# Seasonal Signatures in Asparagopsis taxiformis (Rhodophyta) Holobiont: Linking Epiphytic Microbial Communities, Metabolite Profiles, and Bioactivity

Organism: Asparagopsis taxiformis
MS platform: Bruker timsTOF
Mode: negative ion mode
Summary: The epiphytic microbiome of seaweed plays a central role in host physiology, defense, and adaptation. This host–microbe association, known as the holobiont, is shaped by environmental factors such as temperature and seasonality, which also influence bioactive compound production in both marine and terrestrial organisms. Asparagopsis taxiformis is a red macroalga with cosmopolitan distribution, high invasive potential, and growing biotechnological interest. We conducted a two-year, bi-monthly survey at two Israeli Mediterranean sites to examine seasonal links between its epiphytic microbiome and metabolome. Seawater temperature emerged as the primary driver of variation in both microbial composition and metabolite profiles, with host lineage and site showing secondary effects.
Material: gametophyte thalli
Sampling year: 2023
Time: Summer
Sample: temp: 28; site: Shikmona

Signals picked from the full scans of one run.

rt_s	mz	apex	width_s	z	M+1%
402	682.520	6.7e3	8	-	-
403	408.830	9.7e3	16	-	-
404	406.832	1.0e4	16	-	-
408	228.932	9.1e3	135	-	-
409	211.134	4.0e4	6	1	13
409	376.731	2.0e4	8	-	-
409	378.729	1.9e4	8	-	-
409	167.144	1.2e4	6	-	-
409	154.064	7.9e3	6	-	-
409	374.733	6.9e3	8	-	-
409	364.886	6.8e3	8	-	-
411	526.736	7.9e4	9	1	12
411	524.738	5.4e4	9	1	11
411	606.662	2.2e4	9	1	13
411	522.740	1.3e4	9	1	13
411	530.732	1.3e4	9	-	-
411	514.700	1.2e4	8	-	-
411	610.658	1.1e4	9	-	-
411	604.664	1.1e4	9	-	-
411	512.702	8.6e3	8	-	-
411	516.697	8.0e3	8	-	-
411	206.950	6.6e3	142	-	-
411	334.897	6.5e3	51	-	-
413	188.940	1.6e4	150	-	-
413	452.803	9.9e3	10	-	-
414	496.807	1.2e4	7	-	-
414	498.805	1.0e4	9	-	-
414	433.260	9.9e3	7	1	28
414	311.169	9.5e3	10	1	21
414	258.844	6.4e3	11	-	-
416	216.833	2.5e4	122	-	-
416	634.621	2.2e4	7	1	13
416	270.844	1.9e4	7	-	-
416	214.835	1.5e4	78	-	-
416	742.524	1.4e4	7	-	-
416	218.831	1.2e4	122	-	-
416	632.623	1.1e4	7	-	-
416	740.526	1.1e4	7	-	-
416	638.616	1.1e4	7	-	-
416	268.846	1.0e4	7	-	-
416	744.522	9.9e3	7	-	-
416	272.842	9.4e3	9	-	-
416	454.818	9.3e3	13	-	-
418	538.582	4.5e4	6	1	7
418	542.577	2.2e4	6	-	-
418	536.584	2.1e4	6	-	-
418	300.837	1.8e4	6	-	-
418	302.834	9.8e3	6	-	-
418	298.839	8.8e3	6	-	-
418	445.199	8.2e3	5	-	-
418	385.179	7.0e3	6	-	-
420	542.731	1.1e4	9	-	-
421	540.733	7.6e3	9	-	-
421	544.729	6.8e3	9	-	-
422	199.171	2.7e4	7	1	16
426	881.349	7.8e3	7	-	-
426	879.350	6.7e3	9	-	-
430	618.491	1.0e5	7	1	7
430	616.493	7.8e4	7	1	7
430	378.747	5.3e4	7	-	-
430	380.745	5.1e4	7	-	-
430	622.487	3.0e4	7	-	-
430	614.495	2.9e4	7	-	-
430	382.743	1.9e4	7	-	-
430	376.749	1.8e4	7	-	-
430	692.525	1.2e4	7	-	-
430	694.523	1.2e4	7	-	-
430	325.185	1.1e4	9	1	24
430	690.529	9.0e3	7	-	-
430	678.512	6.8e3	7	-	-
433	421.227	3.8e4	7	1	22
433	594.609	7.7e3	7	-	-
433	592.611	6.6e3	7	-	-
436	343.192	3.2e4	6	1	25
436	290.816	1.1e4	10	-	-
436	292.815	9.9e3	10	-	-
437	716.545	2.4e4	12	1	12
437	714.547	1.8e4	12	1	15
437	712.547	8.7e3	12	-	-
437	720.541	7.3e3	12	-	-
440	602.649	1.2e4	12	-	-
442	604.647	2.2e4	12	1	13
442	608.643	1.1e4	12	-	-
443	172.843	1.2e4	28	-	-
445	339.201	1.0e4	9	1	26
449	652.569	7.7e3	15	-	-
450	213.186	1.7e4	7	1	13
452	696.519	5.1e4	40	1	13
452	694.521	3.6e4	41	1	13
452	632.605	2.2e4	26	1	11
452	538.664	2.0e4	23	1	10
452	692.523	1.6e4	41	1	14
452	536.666	1.4e4	22	1	12
452	794.456	1.2e4	24	1	15
452	494.673	1.2e4	27	-	-
452	630.608	1.1e4	23	1	15
452	496.672	8.4e3	18	-	-
452	798.452	8.2e3	23	-	-
452	492.675	7.4e3	26	-	-
452	792.457	7.3e3	25	-	-
453	700.515	1.5e4	41	1	15
453	636.601	1.1e4	26	-	-
458	473.283	1.2e4	5	1	30
462	251.202	8.9e3	9	1	19
466	299.202	7.5e4	7	1	23
467	616.610	9.0e3	14	-	-
468	618.608	8.1e3	27	-	-
468	289.010	6.6e3	5	-	-
471	239.202	1.0e4	9	1	20
472	233.155	7.9e4	5	1	16
474	255.233	4.0e4	12	1	17
475	590.667	2.3e4	9	1	13
475	594.664	1.3e4	9	-	-
475	588.669	1.3e4	9	-	-
478	227.202	5.6e5	8	1	15
478	301.217	1.3e5	6	1	24
478	594.563	1.2e4	8	-	-
478	592.566	1.1e4	8	-	-
478	512.757	7.8e3	5	-	-
478	596.561	7.0e3	10	-	-
478	257.228	7.0e3	6	-	-
480	491.323	2.4e4	14	1	29
480	551.344	2.2e4	13	-	-
480	337.202	1.2e4	7	-	-
480	513.305	7.2e3	13	-	-
482	638.513	1.1e5	8	1	10
482	636.515	8.0e4	8	1	11
482	642.510	3.3e4	7	-	-
482	160.843	3.3e4	14	-	-
482	634.518	3.2e4	8	1	12
482	238.754	2.1e4	14	-	-
482	240.752	2.0e4	12	-	-
482	158.845	1.9e4	11	-	-
482	162.841	1.8e4	14	-	-
482	574.600	1.1e4	8	-	-
482	686.499	1.1e4	7	-	-
482	684.502	1.0e4	8	-	-
482	718.439	1.0e4	7	-	-
482	720.437	9.5e3	7	-	-
482	576.598	9.2e3	10	-	-
482	236.756	7.4e3	10	-	-
482	117.929	6.7e3	74	-	-
484	116.929	5.6e4	93	-	-
484	627.297	8.2e3	6	1	37
485	277.218	1.5e4	10	1	21
486	250.145	1.1e4	6	-	-
495	253.218	2.2e5	11	1	18
495	722.570	1.9e4	7	-	-
495	660.655	1.1e4	7	-	-
497	205.160	3.6e5	7	1	16
497	720.572	1.4e4	7	-	-
497	724.568	1.3e4	7	-	-
497	658.657	1.0e4	7	-	-
498	652.529	7.0e3	7	-	-
502	291.197	2.6e4	6	1	22
502	281.249	1.0e4	19	1	24
504	535.170	9.7e3	7	1	20
506	303.233	1.7e5	6	1	21
508	241.218	2.4e5	8	1	16
512	279.233	1.7e5	7	1	20
512	353.306	2.2e4	8	1	22
517	662.513	2.3e4	7	1	13
517	658.517	7.5e3	7	-	-
517	666.509	6.5e3	7	-	-
518	301.218	4.9e4	14	1	23
518	660.516	1.8e4	7	1	12
521	439.307	1.3e4	11	1	25
521	484.306	6.4e3	7	-	-
522	465.305	9.7e3	8	-	-
524	332.896	6.5e3	8	-	-
525	305.198	6.0e4	33	-	-
525	267.233	5.5e4	10	1	20
525	352.323	2.0e4	8	1	26
525	412.343	1.6e4	8	-	-
525	351.291	1.2e4	8	1	27
528	690.284	1.6e4	55	1	33
528	517.230	7.6e3	8	-	-
530	305.249	4.5e4	8	1	22
532	554.804	1.6e4	7	-	-
532	233.191	1.3e4	7	-	-
532	552.806	1.1e4	7	-	-
532	556.802	9.9e3	7	-	-
537	255.233	9.3e6	7	1	17
537	585.529	6.4e4	9	1	46
537	533.455	2.0e4	7	-	-
537	295.226	1.2e4	9	-	-
537	323.221	1.2e4	9	1	24
537	337.237	1.2e4	9	-	-
537	255.457	1.1e4	6	-	-
537	896.543	1.1e4	9	1	41
537	255.712	1.0e4	6	-	-
537	561.439	1.0e4	9	1	44
537	663.506	8.7e3	9	1	57
537	729.626	8.2e3	9	1	53
537	313.192	7.2e3	9	-	-
537	255.572	7.1e3	9	-	-
537	255.621	6.6e3	6	-	-
542	355.322	2.8e4	9	1	28
546	303.233	8.6e4	11	1	25
548	331.265	2.7e4	7	1	22
548	516.288	7.8e3	32	-	-
550	281.249	2.0e6	7	1	20
550	655.422	1.0e5	7	1	44
550	691.399	2.5e4	5	1	45
550	611.544	2.2e4	9	1	46
550	405.222	8.4e3	7	-	-
551	407.266	9.5e4	66	1	30
551	295.265	1.5e4	15	1	22
553	461.363	6.8e3	11	-	-
553	434.247	6.4e3	7	-	-
557	695.313	8.4e5	7	1	38
557	681.297	2.4e5	7	1	35
557	671.268	1.4e4	9	1	41
557	447.135	1.0e4	7	-	-
557	698.296	7.0e3	7	-	-
559	415.307	6.9e4	9	1	25
559	467.287	2.8e4	63	1	35
559	401.291	1.7e4	9	-	-
559	388.323	9.3e3	7	-	-
561	307.265	7.8e4	7	1	23
562	453.271	1.8e4	48	1	32
566	269.249	2.3e5	9	1	20
566	439.416	8.3e3	15	1	31
568	443.242	5.0e4	47	1	32
568	414.338	2.5e4	8	1	30
568	577.251	1.6e4	8	-	-
568	460.344	1.0e4	9	-	-
568	591.268	9.3e3	8	-	-
568	172.911	7.9e3	30	-	-
568	441.349	7.8e3	8	-	-
568	548.261	7.6e3	9	-	-
568	477.326	6.6e3	8	-	-
572	658.278	2.7e4	13	1	29
572	672.293	2.2e4	11	1	29
574	402.338	2.7e4	8	-	-
574	242.176	2.2e4	11	1	15
574	448.344	1.2e4	8	-	-
574	429.349	1.0e4	8	-	-
574	157.124	1.0e4	15	-	-
576	765.483	8.2e3	6	-	-
577	390.338	1.8e5	8	1	28
577	436.344	1.1e5	8	1	27
577	419.328	8.9e4	6	1	28
577	417.349	7.7e4	6	1	29
577	453.325	7.0e4	6	1	28
577	406.333	5.6e4	6	1	27
577	392.317	5.2e4	8	1	28
577	463.354	4.6e4	6	1	32
577	433.344	3.4e4	6	1	32
577	373.323	2.4e4	6	-	-
577	409.300	2.3e4	7	1	26
577	450.359	1.9e4	6	-	-
577	545.262	9.8e3	6	-	-
577	477.370	7.9e3	6	-	-
577	497.276	7.3e3	6	-	-
577	499.274	7.0e3	6	-	-
577	409.333	6.6e3	6	-	-
581	295.265	1.8e5	15	1	21
581	567.391	1.2e4	9	1	34
583	339.327	2.9e5	13	1	22
583	223.029	9.1e3	7	-	-
583	561.420	7.8e3	7	-	-
585	369.301	1.8e4	9	1	24
585	265.145	9.8e3	6	-	-
587	445.344	9.0e3	9	1	32
589	686.309	3.2e5	16	1	30
589	416.353	2.3e5	8	1	29
589	462.359	1.2e5	8	1	32
589	479.341	1.0e5	8	1	29
589	443.364	8.9e4	8	1	29
589	489.370	6.6e4	8	1	35
589	516.289	3.1e4	15	1	28
589	640.304	2.5e4	15	1	32
589	476.376	1.7e4	8	-	-
589	571.277	1.4e4	8	1	38
589	476.276	1.3e4	15	1	30
589	389.342	1.2e4	8	-	-
589	496.282	1.1e4	16	1	30
589	523.291	9.4e3	8	-	-
589	680.318	8.8e3	18	1	35
589	525.289	8.6e3	9	-	-
589	435.348	7.5e3	8	-	-
589	506.360	7.4e3	8	1	43
589	503.385	6.6e3	8	-	-
591	700.324	2.1e5	15	1	29
591	711.289	2.3e4	8	-	-
591	575.436	2.2e4	9	1	33
591	667.422	9.6e3	6	-	-
591	676.278	9.5e3	18	-	-
591	556.301	9.2e3	16	1	39
591	405.037	8.6e3	15	-	-
591	332.297	7.0e3	16	-	-
591	391.021	7.0e3	15	-	-
592	365.343	2.2e5	13	1	27
592	473.283	5.6e4	7	1	30
592	658.277	4.0e4	11	1	29
592	672.293	2.9e4	11	1	25
592	404.353	1.8e4	7	-	-
592	450.359	1.1e4	9	1	32
592	467.341	1.0e4	7	-	-
592	431.364	8.7e3	5	-	-
592	228.833	6.7e3	98	-	-
594	283.265	2.0e6	9	1	19
594	613.560	4.1e4	9	1	43
594	433.343	1.2e4	7	-	-
594	757.656	7.4e3	7	1	53
598	383.353	8.2e3	9	1	22
601	309.280	1.6e5	9	1	22
605	445.369	7.2e4	9	1	31
607	453.395	6.8e3	13	1	37
609	367.358	4.7e4	17	1	27
609	507.406	1.0e4	6	-	-
609	585.199	7.7e3	9	-	-
611	447.359	8.4e4	6	1	32
611	420.348	3.9e4	6	1	29
611	434.364	3.4e4	6	1	32
611	437.331	3.0e4	6	1	29
611	418.369	2.8e4	8	-	-
611	461.375	2.5e4	6	-	-
611	464.375	1.9e4	8	-	-
611	401.354	1.6e4	6	-	-
613	451.293	1.2e4	117	1	30
613	456.871	7.3e3	11	2	65
613	720.295	7.0e3	13	1	37
614	335.296	1.1e4	8	1	24
614	405.286	7.9e3	73	-	-
616	311.296	1.7e4	9	-	-
616	670.509	7.9e3	9	1	47
616	515.414	7.8e3	8	-	-
618	389.309	2.2e5	77	1	28
618	853.487	6.7e3	11	1	48
620	375.294	9.4e4	80	1	28
622	655.422	1.3e4	11	1	43
624	686.308	1.6e5	15	1	30
624	700.324	1.0e5	15	-	-
624	509.458	6.8e3	11	1	36
626	297.280	4.2e4	9	1	19
626	446.366	7.6e3	13	-	-
631	323.296	9.2e3	17	1	23
631	645.477	8.9e3	9	1	34
633	329.288	1.1e5	47	1	25
633	668.318	1.4e4	9	1	31
633	759.526	1.2e4	11	1	40
633	682.333	8.4e3	19	1	45
633	745.510	7.4e3	11	1	45
637	519.391	3.2e5	114	1	37
637	239.060	8.5e3	11	-	-
639	365.285	4.7e4	15	1	29
639	411.290	7.2e3	11	1	30
641	688.581	6.8e4	85	1	45
641	449.294	5.7e4	115	1	38
641	326.271	3.3e4	9	1	22
641	112.986	2.1e4	78	-	-
641	547.422	8.5e3	88	1	43
641	736.289	8.0e3	15	1	33
641	831.675	8.0e3	83	1	67
641	344.281	7.6e3	15	1	32
641	282.281	7.3e3	13	-	-
641	663.488	7.2e3	96	-	-
643	562.484	3.3e4	11	1	41
643	598.461	1.5e4	13	1	41
643	608.490	1.1e4	11	1	38
643	409.311	9.6e3	8	-	-
643	721.502	9.0e3	26	1	56
643	622.505	7.2e3	11	1	38
643	707.489	6.9e3	13	1	50
646	785.542	2.6e4	17	1	50
646	771.526	1.6e4	17	1	44
646	162.982	1.4e4	7	-	-
646	417.341	7.8e3	78	-	-
646	761.497	7.4e3	17	1	46
648	713.438	2.6e4	7	1	47
648	623.453	1.4e4	13	1	38
650	336.327	1.1e5	7	1	22
650	396.348	2.1e4	7	-	-
652	718.314	3.7e6	15	1	29
652	312.291	8.1e5	13	1	20
652	694.270	5.2e5	13	1	28
652	423.027	1.3e5	17	1	11
652	598.275	4.6e4	13	1	33
652	658.293	2.5e4	13	1	32
652	578.269	1.9e4	13	1	30
652	638.287	1.5e4	13	1	31
652	635.453	1.1e4	7	-	-
652	731.451	1.1e4	11	1	53
652	717.437	1.1e4	11	1	32
652	696.615	9.2e3	15	1	43
652	621.437	7.5e3	7	-	-
652	701.542	6.9e3	35	1	58
652	718.725	6.8e3	15	-	-
654	704.299	1.7e6	15	1	29
654	473.385	3.4e5	63	1	37
654	533.406	2.4e5	54	1	41
654	701.594	1.5e5	48	1	54
654	617.482	1.1e5	78	1	49
654	533.352	7.7e4	35	1	43
654	641.573	4.5e4	35	1	52
654	785.669	3.6e4	59	1	63
654	593.374	3.4e4	42	1	45
654	409.012	3.1e4	17	1	10
